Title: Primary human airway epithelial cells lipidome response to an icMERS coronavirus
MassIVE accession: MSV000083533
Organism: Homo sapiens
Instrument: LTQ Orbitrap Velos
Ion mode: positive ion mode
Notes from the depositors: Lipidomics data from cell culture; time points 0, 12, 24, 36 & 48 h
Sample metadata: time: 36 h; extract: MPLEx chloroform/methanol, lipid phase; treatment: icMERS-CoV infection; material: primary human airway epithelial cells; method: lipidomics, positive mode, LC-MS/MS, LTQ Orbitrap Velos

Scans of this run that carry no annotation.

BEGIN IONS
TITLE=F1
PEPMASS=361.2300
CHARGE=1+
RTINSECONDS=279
287.0802 100
343.2128 91
255.1559 45
213.0687 38
344.2078 33
329.1699 30
211.1263 20
197.0871 18
229.1262 17
269.2276 17
271.1230 16
123.0486 14
136.9655 14
227.0868 14
END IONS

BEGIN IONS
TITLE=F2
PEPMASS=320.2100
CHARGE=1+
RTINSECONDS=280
303.1775 100
302.3161 53
285.2272 45
139.0984 24
185.1670 20
257.2755 18
113.0720 14
211.1931 9
260.2787 8
97.0424 7
245.1605 6
275.2336 5
235.2110 5
157.1441 5
END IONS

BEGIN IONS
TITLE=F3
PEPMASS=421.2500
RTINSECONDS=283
403.2540 100
347.2082 34
404.1868 32
363.1241 25
345.1770 20
385.2877 20
269.2112 19
361.1198 16
377.2185 14
271.2323 12
359.4153 12
249.1017 12
327.1367 11
197.1389 11
END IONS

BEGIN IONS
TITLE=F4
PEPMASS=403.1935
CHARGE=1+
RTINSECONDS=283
403.1972 100
197.0784 95
255.1204 95
123.0417 91
137.0573 80
329.1578 65
181.0836 50
195.0992 48
271.1149 33
211.0942 32
183.0629 31
197.1146 21
179.0678 14
139.0730 12
END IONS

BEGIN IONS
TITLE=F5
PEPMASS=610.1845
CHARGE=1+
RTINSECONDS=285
355.0702 100
285.0098 28
221.0844 25
299.0619 24
239.0950 19
149.0450 16
281.0513 12
415.0367 11
400.9846 10
418.9957 8
167.0557 5
344.9771 5
225.0431 3
489.0548 3
END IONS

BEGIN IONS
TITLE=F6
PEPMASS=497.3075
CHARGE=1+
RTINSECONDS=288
421.3590 100
479.3432 77
439.4224 68
437.2283 51
497.3053 48
480.3726 34
411.0096 22
309.1989 22
409.2743 21
369.3808 17
383.2958 15
385.3382 14
214.9865 13
365.1201 12
END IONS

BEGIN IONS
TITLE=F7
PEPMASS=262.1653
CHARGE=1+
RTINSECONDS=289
244.1313 100
143.1072 79
104.9924 73
129.0906 58
221.7551 55
156.0056 50
150.0024 50
134.0051 49
249.1030 47
144.1142 46
186.1139 44
108.8714 36
END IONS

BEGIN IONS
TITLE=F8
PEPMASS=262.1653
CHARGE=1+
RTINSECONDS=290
245.1308 100
244.1697 51
227.2235 44
185.1815 14
234.2296 10
203.1191 8
127.1312 7
85.1155 7
173.1611 5
199.2171 5
143.1469 4
113.0838 4
163.1513 4
217.2254 4
END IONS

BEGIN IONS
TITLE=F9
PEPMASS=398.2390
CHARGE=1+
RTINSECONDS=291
380.1813 100
381.3187 91
363.2841 58
338.1694 25
340.3216 18
267.1476 18
352.2701 17
239.1416 15
324.2311 15
325.2263 14
355.3759 13
335.3805 12
255.2485 12
295.2460 10
END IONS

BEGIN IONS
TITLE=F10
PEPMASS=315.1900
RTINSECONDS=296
117.0239 100
297.1872 70
193.0862 20
269.2091 14
241.2302 11
257.2353 8
298.1927 8
194.9809 8
279.2489 7
255.2284 5
273.1780 5
183.1707 5
138.1838 5
259.0271 5
END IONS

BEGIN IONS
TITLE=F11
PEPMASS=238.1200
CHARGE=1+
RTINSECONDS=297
156.1224 100
180.1014 31
220.1367 16
219.1532 5
221.1570 4
156.8261 3
179.1624 2
161.1156 2
98.1323 2
193.2438 1
192.1554 1
210.2168 1
END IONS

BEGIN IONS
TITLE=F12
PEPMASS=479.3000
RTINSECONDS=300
461.3390 100
421.3592 57
462.3132 33
419.1523 25
405.2837 17
460.4139 15
470.7150 14
443.3903 14
291.1843 13
173.0505 10
435.3108 10
382.2382 10
403.3606 9
365.0586 9
END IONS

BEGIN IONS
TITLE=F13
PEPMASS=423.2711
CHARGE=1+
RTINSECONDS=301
347.3052 100
405.2085 79
365.1308 59
363.1872 30
329.2117 22
406.1690 14
387.3625 14
215.1983 11
213.1495 10
414.9041 10
303.2527 9
267.2271 9
311.2441 8
345.2588 8
END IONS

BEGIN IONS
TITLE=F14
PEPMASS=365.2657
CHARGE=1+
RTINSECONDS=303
347.2859 100
348.2444 22
307.1078 20
329.2619 19
305.2924 16
289.2455 12
321.2400 9
267.1618 8
277.1217 7
301.2675 6
123.1366 5
323.2067 5
331.2346 5
149.1653 5
END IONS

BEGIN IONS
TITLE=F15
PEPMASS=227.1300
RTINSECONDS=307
209.0988 100
169.0510 29
191.1041 16
167.0970 12
99.1377 12
155.1386 11
185.0851 11
181.0901 10
140.1342 8
127.0524 7
199.1960 6
210.2369 5
113.1102 5
163.1260 4
END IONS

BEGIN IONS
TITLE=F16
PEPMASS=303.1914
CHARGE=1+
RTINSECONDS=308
276.1021 100
105.0336 7
139.0728 7
219.0569 5
213.1098 4
140.1418 4
201.0449 4
204.2136 3
258.0958 3
168.1880 3
185.9526 3
202.2187 3
138.9420 3
259.7531 3
END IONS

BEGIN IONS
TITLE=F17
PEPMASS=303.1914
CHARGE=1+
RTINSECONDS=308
285.2333 100
286.1469 33
257.2247 18
243.2021 16
271.1777 16
267.2253 16
213.1542 15
260.1949 15
155.0940 12
219.2475 11
259.2113 11
244.9709 10
217.2239 9
275.3203 9
END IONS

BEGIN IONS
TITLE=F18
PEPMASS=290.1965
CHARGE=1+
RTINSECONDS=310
273.2079 100
227.0549 16
272.0956 16
255.1061 15
169.1580 9
185.1923 5
113.0414 4
245.2236 3
127.0693 3
187.0084 2
215.1044 2
157.1888 2
273.9980 2
196.1197 2
END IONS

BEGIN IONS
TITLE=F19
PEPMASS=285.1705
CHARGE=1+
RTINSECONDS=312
267.1432 100
197.1618 16
243.2065 12
239.1408 11
211.1411 11
227.1777 11
268.2099 10
123.0530 9
225.2343 8
241.1807 7
249.1574 7
167.1080 5
138.1380 5
223.0887 5
END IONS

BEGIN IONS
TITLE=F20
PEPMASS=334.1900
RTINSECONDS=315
317.1680 100
316.1787 63
101.0590 20
113.1096 14
214.2308 13
299.1709 13
271.2741 10
97.1052 9
115.0838 9
197.1159 6
171.0696 6
149.1532 6
123.1291 5
257.2190 5
END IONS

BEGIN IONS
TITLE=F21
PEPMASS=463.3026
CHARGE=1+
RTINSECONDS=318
446.2241 100
445.2350 59
405.3622 15
387.3191 12
427.2961 10
255.2061 8
123.0151 7
401.3048 6
389.2690 6
273.1836 5
369.3795 4
428.2203 4
251.1964 4
403.2138 4
END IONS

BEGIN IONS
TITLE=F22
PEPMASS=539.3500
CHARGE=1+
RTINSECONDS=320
522.2116 100
463.2390 68
445.2396 53
215.0989 46
506.1040 29
521.3412 25
481.3522 24
181.0078 20
409.2332 11
123.1157 11
157.0542 10
427.3543 8
479.3158 8
284.0364 7
END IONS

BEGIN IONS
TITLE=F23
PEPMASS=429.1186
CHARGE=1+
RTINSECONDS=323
385.1543 100
341.0810 60
318.9712 20
411.3277 12
355.3387 7
412.4005 5
255.2792 4
297.2833 4
369.2906 3
237.2599 3
281.1641 3
386.1934 3
295.3035 3
209.0964 3
END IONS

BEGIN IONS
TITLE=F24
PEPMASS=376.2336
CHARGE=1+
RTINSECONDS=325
359.2990 100
360.2651 51
317.2438 26
342.3051 25
209.1866 16
341.3553 12
299.2551 12
264.8846 10
285.2556 9
271.1162 9
318.2549 8
303.2467 8
167.1574 8
287.1844 7
END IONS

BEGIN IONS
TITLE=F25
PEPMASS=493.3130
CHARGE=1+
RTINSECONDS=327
475.3281 100
435.2971 59
433.3068 38
419.3128 28
417.1829 21
476.3663 18
287.3188 15
405.3426 13
345.3080 12
387.3011 12
399.3029 12
457.4407 12
361.3221 11
285.2925 11
END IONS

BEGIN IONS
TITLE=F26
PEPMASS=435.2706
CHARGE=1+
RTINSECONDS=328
417.3030 100
322.9806 42
418.2371 36
324.9777 28
361.2312 24
375.2123 19
426.9107 19
399.3880 19
377.3309 18
321.1420 15
403.3364 14
229.2154 13
389.3519 11
347.3396 11
END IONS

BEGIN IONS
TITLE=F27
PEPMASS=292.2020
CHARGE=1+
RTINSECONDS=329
274.2716 100
275.1784 67
209.1106 66
256.2190 15
264.2237 14
172.1854 12
257.2097 10
131.0734 9
218.1992 9
234.2069 9
239.2159 9
260.1369 7
175.0542 7
143.1504 6
END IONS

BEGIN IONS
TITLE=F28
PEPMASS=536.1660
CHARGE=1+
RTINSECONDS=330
299.0620 100
281.0514 53
149.0450 48
415.0368 43
344.9767 19
359.0287 17
167.0556 16
221.0845 10
223.0638 10
341.0181 8
239.0949 6
326.9664 4
225.0432 3
355.0697 2
END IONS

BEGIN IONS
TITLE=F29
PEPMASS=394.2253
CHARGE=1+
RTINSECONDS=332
377.2148 100
209.0363 19
376.2792 14
375.4638 3
191.1451 2
331.1320 2
349.3250 1
292.2287 1
157.0351 1
359.2894 1
358.3244 1
END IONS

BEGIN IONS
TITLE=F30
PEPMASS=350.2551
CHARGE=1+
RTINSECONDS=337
292.2465 100
332.2610 86
333.2068 52
315.2802 16
290.2002 11
331.3243 8
238.0779 7
221.8208 7
157.0966 6
266.2333 6
115.1364 6
306.3083 6
305.3220 6
101.0190 5
END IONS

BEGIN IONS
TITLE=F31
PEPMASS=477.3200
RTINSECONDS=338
460.2501 100
459.2826 58
403.2611 31
401.2669 23
419.4021 17
329.2517 15
383.3725 15
271.1049 13
445.2794 12
450.5042 12
370.2828 12
417.3047 12
269.2390 11
255.2173 11
END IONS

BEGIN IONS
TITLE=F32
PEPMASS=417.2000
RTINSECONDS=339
399.2906 100
329.2480 47
400.2357 34
398.2422 27
382.2694 21
255.1518 19
381.2823 18
371.2452 17
211.1089 17
343.2036 16
357.1072 14
269.0828 14
287.2001 12
285.2127 11
END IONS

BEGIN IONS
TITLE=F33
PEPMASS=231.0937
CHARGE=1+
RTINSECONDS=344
213.1446 100
203.1086 77
214.1913 30
185.1812 29
175.1381 28
189.1507 24
187.2394 16
173.1281 14
195.1404 12
157.1689 11
171.1458 10
153.1625 8
199.0670 6
155.1660 6
END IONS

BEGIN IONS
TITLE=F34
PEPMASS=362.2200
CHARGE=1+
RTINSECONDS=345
345.2146 100
344.2890 30
157.1139 18
99.0725 17
327.2430 11
113.0666 11
317.2643 10
97.1155 10
232.1383 8
302.2847 6
123.1155 6
111.1083 5
127.0604 5
132.1345 5
END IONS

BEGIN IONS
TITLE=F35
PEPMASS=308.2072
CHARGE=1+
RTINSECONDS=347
290.1719 100
291.1586 23
250.2042 10
272.3001 9
273.2106 8
266.1950 8
262.2830 7
155.1939 6
222.0184 6
179.1495 4
301.0681 4
249.1884 3
236.1654 3
218.1901 3
END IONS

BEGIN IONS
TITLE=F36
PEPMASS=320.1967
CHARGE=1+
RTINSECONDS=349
302.1993 100
303.2268 78
237.1984 36
99.0857 15
285.2442 12
260.2232 11
301.1871 10
195.1185 9
157.1685 7
97.1111 7
245.1462 7
246.2108 7
261.2403 7
274.2843 7
END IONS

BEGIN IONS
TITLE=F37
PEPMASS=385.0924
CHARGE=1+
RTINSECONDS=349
367.2847 100
311.1665 74
325.2195 48
255.0598 41
368.3392 29
137.0459 19
253.2077 19
297.1346 19
181.0919 18
237.0922 16
123.0271 16
179.0582 14
267.1175 14
293.2254 13
END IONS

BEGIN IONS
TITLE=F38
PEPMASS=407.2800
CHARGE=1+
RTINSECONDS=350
305.1891 100
389.2772 90
304.2789 67
88.0948 35
347.2129 19
390.2997 19
292.2450 17
349.2856 15
334.2924 12
372.2799 11
320.3103 11
371.3053 10
319.2628 9
361.2673 9
END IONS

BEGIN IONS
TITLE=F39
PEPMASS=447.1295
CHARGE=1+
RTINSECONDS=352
429.2970 100
431.0906 94
430.2682 45
289.1416 26
389.3365 25
387.2539 19
255.1785 16
411.4438 15
141.1250 14
292.2952 11
412.3198 10
401.3325 10
343.1086 9
386.4614 9
END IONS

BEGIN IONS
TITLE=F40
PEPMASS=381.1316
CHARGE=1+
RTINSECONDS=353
363.2649 100
335.3739 35
321.2594 26
364.2441 18
323.3053 17
293.1674 15
336.2836 13
345.3045 12
267.2080 7
319.2971 7
251.1780 7
233.2228 7
223.1753 6
209.1206 6
END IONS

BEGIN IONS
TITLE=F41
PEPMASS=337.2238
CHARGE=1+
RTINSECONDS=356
320.2473 100
292.2067 61
319.2611 32
279.1916 6
277.2440 5
301.2825 4
293.0234 3
291.2702 3
123.0891 3
295.2589 3
321.0477 2
249.1938 2
221.2438 2
274.3036 2
END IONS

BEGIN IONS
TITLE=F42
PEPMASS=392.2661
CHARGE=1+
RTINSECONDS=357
375.1804 100
374.3424 85
357.2765 39
280.2084 21
279.2043 19
293.3300 18
269.2137 17
329.3130 16
292.3214 16
113.1107 15
334.2632 14
149.0854 14
373.2683 13
333.2622 11
END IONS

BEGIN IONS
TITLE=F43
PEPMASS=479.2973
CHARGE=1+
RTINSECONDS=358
461.2969 100
421.3549 44
462.2917 36
403.3117 26
419.1431 23
443.4168 11
385.3170 11
392.2726 9
349.1342 9
160.0962 9
391.3206 9
460.2608 8
365.3703 8
417.3708 8
END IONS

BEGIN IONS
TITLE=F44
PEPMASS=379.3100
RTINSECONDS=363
334.2577 100
88.1040 67
292.1814 30
361.2451 16
362.1550 9
320.2223 5
319.1584 4
293.2400 3
333.2371 2
335.2874 2
321.2409 1
343.2858 1
END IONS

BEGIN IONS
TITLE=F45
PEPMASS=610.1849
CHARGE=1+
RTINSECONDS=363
355.0701 100
285.0098 28
221.0844 24
299.0621 21
239.0949 16
149.0450 15
281.0514 11
400.9851 10
415.0365 9
418.9958 8
167.0556 5
344.9767 5
266.9988 3
225.0427 3
END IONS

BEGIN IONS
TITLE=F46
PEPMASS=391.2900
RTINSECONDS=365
373.3314 100
289.2072 40
292.2211 23
307.2753 20
279.1459 19
149.0236 11
374.3108 8
113.0922 6
261.0693 4
167.0544 3
360.2246 3
331.2042 2
290.0441 2
359.2509 2
END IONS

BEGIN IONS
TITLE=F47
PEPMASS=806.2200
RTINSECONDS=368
771.3092 100
789.2982 44
788.6584 15
621.6743 11
719.5563 8
770.4618 3
787.6859 3
769.4664 3
790.0739 2
772.5815 2
746.5077 1
701.8674 1
748.0544 1
426.4174 1
END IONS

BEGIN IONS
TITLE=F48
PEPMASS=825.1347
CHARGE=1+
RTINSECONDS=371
385.0919 100
193.0495 23
429.1180 18
237.0758 8
149.0233 5
781.1076 5
415.0333 4
825.1346 2
341.0651 2
359.0756 2
441.0487 1
397.0230 1
END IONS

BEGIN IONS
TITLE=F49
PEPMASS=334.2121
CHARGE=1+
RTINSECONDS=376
316.2179 100
317.2637 30
251.1567 15
101.1243 13
171.1227 12
115.0795 11
113.0240 9
250.1862 8
260.1552 8
299.2704 8
149.0189 7
167.1425 6
293.1884 5
292.2514 4
END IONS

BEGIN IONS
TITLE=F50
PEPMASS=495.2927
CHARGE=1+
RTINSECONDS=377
477.3199 100
437.2989 46
435.1816 37
408.3626 28
486.4737 19
436.2163 18
419.3592 18
478.3007 17
459.2777 14
463.3557 14
451.3205 13
407.3151 12
365.2690 11
433.3414 10
END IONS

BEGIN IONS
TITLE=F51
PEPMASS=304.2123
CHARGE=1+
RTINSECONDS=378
287.1011 100
286.1178 85
211.2200 42
237.2176 18
251.2843 18
269.2079 16
248.2725 16
127.0419 14
221.2314 13
268.2582 11
244.2295 11
276.2343 11
231.2138 9
128.0867 8
END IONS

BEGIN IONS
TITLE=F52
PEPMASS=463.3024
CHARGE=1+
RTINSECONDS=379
445.4986 100
446.3016 83
405.2672 30
387.4097 29
369.2804 23
305.0934 23
327.0782 21
376.3664 20
403.1878 19
362.3794 18
418.3765 18
431.4537 13
181.0810 11
389.2775 11
END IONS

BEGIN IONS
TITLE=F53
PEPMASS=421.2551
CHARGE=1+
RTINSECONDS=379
102.1278 100
334.2128 26
102.0914 8
105.0335 7
376.2563 5
123.0799 4
358.2157 4
359.2356 4
155.0128 4
140.1434 3
101.8506 3
173.9275 3
102.0281 3
END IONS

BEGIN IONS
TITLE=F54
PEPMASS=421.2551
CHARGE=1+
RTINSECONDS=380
403.2292 100
334.2553 66
88.0747 54
404.2979 38
102.0988 38
361.1700 28
363.2274 25
376.3427 24
386.3114 21
375.2953 13
320.2685 12
345.2867 11
343.1635 10
155.0081 10
END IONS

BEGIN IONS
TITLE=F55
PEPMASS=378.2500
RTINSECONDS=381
360.2280 100
292.2021 42
332.2336 6
277.1554 2
99.0442 2
113.0587 1
97.0649 1
101.0606 1
139.0354 1
301.0794 1
120.0819 1
167.1566 1
END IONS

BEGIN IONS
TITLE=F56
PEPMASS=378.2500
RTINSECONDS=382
292.2284 100
360.2673 75
361.1812 46
332.3159 3
99.0788 3
111.1070 2
157.0936 2
343.3249 2
318.2746 2
123.1330 1
322.3403 1
300.3264 1
293.1191 1
END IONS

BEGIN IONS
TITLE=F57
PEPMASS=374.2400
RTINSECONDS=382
357.2318 100
291.2202 78
356.0894 61
339.2741 28
311.3163 20
300.2709 13
314.2315 10
290.1019 8
338.3755 7
318.1936 7
88.1105 7
297.2443 7
251.1774 6
167.1345 6
END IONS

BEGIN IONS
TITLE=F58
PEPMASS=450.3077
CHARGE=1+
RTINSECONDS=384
392.3310 100
391.3465 24
432.2861 21
433.2740 9
415.3557 4
363.2855 4
362.2498 3
292.3182 3
441.9961 3
393.3426 3
374.3059 2
361.3867 2
365.3488 2
99.0817 2
END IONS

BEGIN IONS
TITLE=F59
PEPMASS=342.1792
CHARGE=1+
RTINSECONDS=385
324.3343 100
325.3008 94
91.0587 56
220.1598 38
307.1792 31
297.2488 29
306.3307 26
235.1542 25
250.1337 23
219.1315 21
236.1541 21
279.2993 17
171.1758 17
284.2824 12
END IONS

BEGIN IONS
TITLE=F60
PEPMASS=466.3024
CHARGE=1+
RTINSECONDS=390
448.3137 100
449.2666 92
408.3410 76
419.3373 73
392.2213 35
466.3006 34
393.2884 23
365.3015 17
403.2996 16
364.4211 15
379.3846 10
390.1656 8
431.2910 8
430.3246 7
END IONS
